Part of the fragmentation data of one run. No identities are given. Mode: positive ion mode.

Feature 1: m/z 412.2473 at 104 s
m=55.056 h=2;
m=59.065 h=2;
m=83.087 h=10;
m=100.114 h=96;
m=197.087 h=3;
m=293.181 h=6;
m=377.313 h=4;
m=412.253 h=100

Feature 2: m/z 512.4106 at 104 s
m=86.098 h=3;
m=89.060 h=5;
m=124.996 h=3;
m=133.085 h=6;
m=161.132 h=2;
m=177.111 h=4;
m=184.074 h=40;
m=185.076 h=21;
m=186.077 h=21;
m=201.161 h=2;
m=301.286 h=2;
m=327.202 h=15;
m=335.249 h=3;
m=393.378 h=2;
m=417.375 h=3;
m=431.398 h=2;
m=441.374 h=12;
m=459.387 h=16;
m=477.395 h=22;
m=494.355 h=10;
m=495.395 h=69;
m=512.416 h=100

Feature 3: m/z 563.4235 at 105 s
m=247.167 h=1;
m=339.251 h=26;
m=459.167 h=1;
m=504.245 h=2;
m=563.427 h=100

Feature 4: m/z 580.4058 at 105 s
m=104.108 h=2;
m=184.074 h=12;
m=504.345 h=7;
m=522.355 h=100;
m=580.407 h=17

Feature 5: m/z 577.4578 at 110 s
m=59.062 h=23;
m=100.115 h=12;
m=101.119 h=18;
m=123.120 h=16;
m=139.112 h=16;
m=147.116 h=50;
m=165.124 h=10;
m=165.131 h=9;
m=179.141 h=9;
m=207.162 h=15;
m=211.119 h=10;
m=233.227 h=12;
m=263.236 h=46;
m=297.225 h=9;
m=349.348 h=17;
m=447.346 h=11;
m=478.183 h=15;
m=478.211 h=12;
m=517.396 h=36;
m=541.470 h=53;
m=559.406 h=13;
m=559.469 h=100

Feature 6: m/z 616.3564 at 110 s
m=100.111 h=7;
m=119.085 h=4;
m=433.288 h=5;
m=498.148 h=14;
m=517.260 h=13;
m=518.319 h=5;
m=557.161 h=73;
m=557.283 h=7;
m=616.362 h=100

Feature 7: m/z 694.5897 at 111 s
m=100.113 h=9;
m=101.114 h=1;
m=184.072 h=10;
m=407.242 h=1;
m=515.400 h=2;
m=532.332 h=1;
m=544.322 h=1;
m=554.302 h=1;
m=554.323 h=3;
m=559.463 h=3;
m=577.480 h=8;
m=579.533 h=35;
m=595.383 h=1;
m=595.447 h=1;
m=634.440 h=4;
m=634.457 h=1;
m=636.389 h=24;
m=636.455 h=1;
m=676.441 h=2;
m=677.499 h=1;
m=692.392 h=1;
m=694.589 h=100

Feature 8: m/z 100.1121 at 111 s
m=53.043 h=4;
m=55.058 h=100;
m=83.088 h=74;
m=100.115 h=61

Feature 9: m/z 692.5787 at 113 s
m=83.089 h=1;
m=100.113 h=13;
m=184.074 h=2;
m=279.230 h=1;
m=439.362 h=1;
m=557.463 h=1;
m=575.466 h=3;
m=593.478 h=1;
m=631.432 h=1;
m=632.429 h=2;
m=633.336 h=1;
m=634.407 h=4;
m=690.370 h=1;
m=692.578 h=100

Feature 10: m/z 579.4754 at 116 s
m=59.063 h=11;
m=104.111 h=3;
m=184.071 h=6;
m=298.258 h=3;
m=337.212 h=3;
m=339.299 h=3;
m=355.216 h=13;
m=355.245 h=3;
m=401.339 h=2;
m=419.344 h=4;
m=419.358 h=3;
m=480.315 h=21;
m=480.349 h=17;
m=519.197 h=2;
m=519.255 h=2;
m=519.279 h=4;
m=521.342 h=8;
m=543.459 h=5;
m=548.307 h=4;
m=561.384 h=4;
m=561.477 h=18;
m=579.478 h=100

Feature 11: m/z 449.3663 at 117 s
m=59.061 h=4;
m=81.071 h=10;
m=97.105 h=3;
m=119.088 h=6;
m=121.100 h=6;
m=145.098 h=3;
m=173.132 h=4;
m=219.172 h=6;
m=301.259 h=7;
m=304.199 h=2;
m=333.270 h=18;
m=350.190 h=5;
m=389.194 h=38;
m=389.210 h=6;
m=403.356 h=51;
m=413.345 h=84;
m=414.299 h=12;
m=415.034 h=6;
m=431.353 h=100;
m=432.285 h=9

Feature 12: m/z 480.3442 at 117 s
m=104.108 h=3;
m=125.000 h=2;
m=149.045 h=2;
m=167.055 h=1;
m=181.028 h=3;
m=184.073 h=2;
m=207.031 h=6;
m=223.064 h=11;
m=240.099 h=3;
m=265.018 h=1;
m=267.000 h=2;
m=281.051 h=16;
m=297.082 h=8;
m=339.291 h=7;
m=355.070 h=5;
m=371.103 h=6;
m=429.088 h=1;
m=445.120 h=3;
m=462.295 h=3;
m=462.310 h=1;
m=463.132 h=7;
m=480.344 h=100

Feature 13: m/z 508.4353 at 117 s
m=55.058 h=1;
m=83.087 h=3;
m=100.114 h=33;
m=104.109 h=4;
m=184.071 h=2;
m=367.281 h=2;
m=367.294 h=1;
m=409.323 h=2;
m=448.274 h=2;
m=508.434 h=100

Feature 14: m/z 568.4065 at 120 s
m=104.108 h=2;
m=184.073 h=12;
m=492.345 h=7;
m=510.355 h=100;
m=568.407 h=16

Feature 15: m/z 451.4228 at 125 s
m=83.087 h=3;
m=100.113 h=28;
m=317.282 h=2;
m=335.295 h=20;
m=352.322 h=100;
m=415.355 h=3;
m=433.375 h=5;
m=451.426 h=77

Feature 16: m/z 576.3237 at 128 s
m=100.113 h=2;
m=101.116 h=2;
m=119.085 h=19;
m=133.065 h=4;
m=217.117 h=1;
m=235.148 h=2;
m=263.128 h=6;
m=307.113 h=2;
m=397.199 h=10;
m=411.176 h=7;
m=412.178 h=4;
m=456.152 h=2;
m=456.181 h=4;
m=462.392 h=2;
m=516.217 h=2;
m=531.273 h=43;
m=540.380 h=2;
m=540.437 h=2;
m=558.366 h=1;
m=558.465 h=6;
m=559.381 h=3;
m=576.331 h=100

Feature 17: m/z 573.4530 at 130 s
m=295.228 h=3;
m=317.184 h=15;
m=453.183 h=100;
m=471.190 h=4;
m=495.323 h=4;
m=513.223 h=3;
m=513.262 h=3;
m=513.326 h=56;
m=537.352 h=4;
m=537.430 h=5;
m=541.377 h=4;
m=555.442 h=22;
m=556.422 h=5

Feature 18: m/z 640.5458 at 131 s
m=100.114 h=6;
m=279.233 h=4;
m=360.246 h=1;
m=375.365 h=1;
m=391.351 h=2;
m=405.379 h=2;
m=481.320 h=2;
m=541.437 h=2;
m=559.457 h=2;
m=559.477 h=5;
m=577.455 h=1;
m=577.482 h=13;
m=580.290 h=1;
m=580.383 h=2;
m=580.450 h=2;
m=587.420 h=1;
m=587.496 h=1;
m=595.494 h=6;
m=622.433 h=2;
m=623.436 h=1;
m=623.490 h=1;
m=640.547 h=100

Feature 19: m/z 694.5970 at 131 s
m=83.087 h=1;
m=100.113 h=13;
m=184.073 h=3;
m=279.232 h=1;
m=377.197 h=1;
m=378.205 h=2;
m=511.342 h=1;
m=559.474 h=1;
m=573.417 h=4;
m=574.418 h=22;
m=577.473 h=2;
m=579.534 h=14;
m=595.492 h=1;
m=633.415 h=1;
m=633.447 h=1;
m=634.439 h=20;
m=635.314 h=1;
m=635.335 h=1;
m=636.419 h=3;
m=636.434 h=1;
m=650.435 h=1;
m=694.593 h=100

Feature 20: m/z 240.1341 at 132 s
m=73.030 h=10;
m=85.042 h=28;
m=85.097 h=4;
m=124.042 h=6;
m=127.087 h=69;
m=149.016 h=5;
m=149.024 h=2;
m=164.075 h=5;
m=180.108 h=4;
m=198.092 h=15;
m=198.126 h=6;
m=198.133 h=14;
m=240.134 h=100

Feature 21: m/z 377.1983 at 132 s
m=98.973 h=1;
m=166.096 h=1;
m=196.917 h=1;
m=256.964 h=21;
m=294.096 h=1;
m=295.194 h=18;
m=317.185 h=9;
m=319.184 h=1;
m=319.213 h=2;
m=333.201 h=1;
m=335.180 h=8;
m=336.211 h=2;
m=336.231 h=2;
m=377.197 h=100

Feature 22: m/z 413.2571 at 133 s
m=59.064 h=2;
m=100.114 h=26;
m=101.116 h=9;
m=295.197 h=100;
m=296.197 h=13;
m=301.145 h=24;
m=312.175 h=15;
m=313.204 h=21;
m=353.154 h=27;
m=353.239 h=32;
m=372.213 h=10;
m=377.188 h=4;
m=378.330 h=8

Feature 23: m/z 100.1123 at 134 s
m=53.042 h=4;
m=55.058 h=100;
m=83.088 h=77;
m=100.114 h=60

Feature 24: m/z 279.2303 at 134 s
m=67.056 h=2;
m=81.071 h=3;
m=95.084 h=5;
m=98.976 h=100;
m=121.033 h=3;
m=149.024 h=96;
m=154.078 h=4;
m=158.015 h=3;
m=158.997 h=57;
m=159.032 h=60;
m=173.053 h=7;
m=177.048 h=2;
m=177.128 h=2;
m=196.053 h=3;
m=196.111 h=3;
m=201.046 h=66;
m=205.084 h=11;
m=219.019 h=7;
m=219.053 h=19;
m=219.091 h=16;
m=262.147 h=3;
m=279.228 h=31

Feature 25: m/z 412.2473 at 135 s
m=55.057 h=3;
m=83.089 h=7;
m=100.114 h=88;
m=212.139 h=3;
m=295.200 h=4;
m=310.161 h=3;
m=311.167 h=2;
m=311.181 h=5;
m=313.164 h=4;
m=313.252 h=2;
m=325.268 h=6;
m=352.184 h=4;
m=352.206 h=2;
m=371.226 h=2;
m=395.243 h=7;
m=412.249 h=100

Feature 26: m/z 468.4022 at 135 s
m=95.092 h=3;
m=100.113 h=5;
m=121.066 h=3;
m=133.084 h=5;
m=133.101 h=3;
m=147.111 h=6;
m=177.112 h=8;
m=239.152 h=7;
m=263.243 h=4;
m=279.230 h=5;
m=283.175 h=28;
m=295.184 h=4;
m=313.285 h=8;
m=387.354 h=9;
m=391.351 h=16;
m=397.336 h=15;
m=405.376 h=25;
m=415.354 h=100;
m=433.368 h=94;
m=451.362 h=21;
m=451.383 h=21;
m=468.397 h=81

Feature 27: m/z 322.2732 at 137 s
m=84.083 h=8;
m=100.112 h=5;
m=104.999 h=8;
m=119.085 h=1;
m=127.084 h=4;
m=179.041 h=3;
m=181.062 h=3;
m=197.098 h=7;
m=197.103 h=4;
m=202.104 h=4;
m=221.096 h=3;
m=239.153 h=33;
m=262.992 h=3;
m=280.122 h=3;
m=280.172 h=7;
m=280.207 h=3;
m=305.243 h=9;
m=305.273 h=5;
m=322.271 h=100

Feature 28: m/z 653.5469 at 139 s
m=59.063 h=13;
m=184.072 h=1;
m=185.078 h=1;
m=259.167 h=1;
m=633.425 h=1;
m=653.542 h=100

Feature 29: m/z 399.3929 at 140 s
m=55.057 h=6;
m=57.073 h=8;
m=59.062 h=7;
m=83.091 h=18;
m=98.982 h=5;
m=100.114 h=100;
m=101.099 h=15;
m=101.115 h=10;
m=143.011 h=12;
m=159.084 h=5;
m=173.096 h=5;
m=199.074 h=49;
m=255.129 h=6;
m=256.962 h=9;
m=283.260 h=9;
m=299.164 h=99;
m=300.288 h=71;
m=321.215 h=10;
m=338.968 h=15;
m=353.326 h=8;
m=381.311 h=18;
m=399.392 h=50

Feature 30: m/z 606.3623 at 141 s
m=104.107 h=5;
m=184.072 h=4;
m=240.095 h=1;
m=266.073 h=2;
m=323.209 h=1;
m=341.303 h=4;
m=394.193 h=1;
m=431.245 h=1;
m=487.271 h=7;
m=487.299 h=1;
m=489.289 h=1;
m=490.305 h=2;
m=490.318 h=6;
m=546.223 h=2;
m=546.354 h=27;
m=547.284 h=3;
m=547.324 h=3;
m=548.347 h=2;
m=553.446 h=1;
m=571.426 h=3;
m=588.342 h=1;
m=606.362 h=100

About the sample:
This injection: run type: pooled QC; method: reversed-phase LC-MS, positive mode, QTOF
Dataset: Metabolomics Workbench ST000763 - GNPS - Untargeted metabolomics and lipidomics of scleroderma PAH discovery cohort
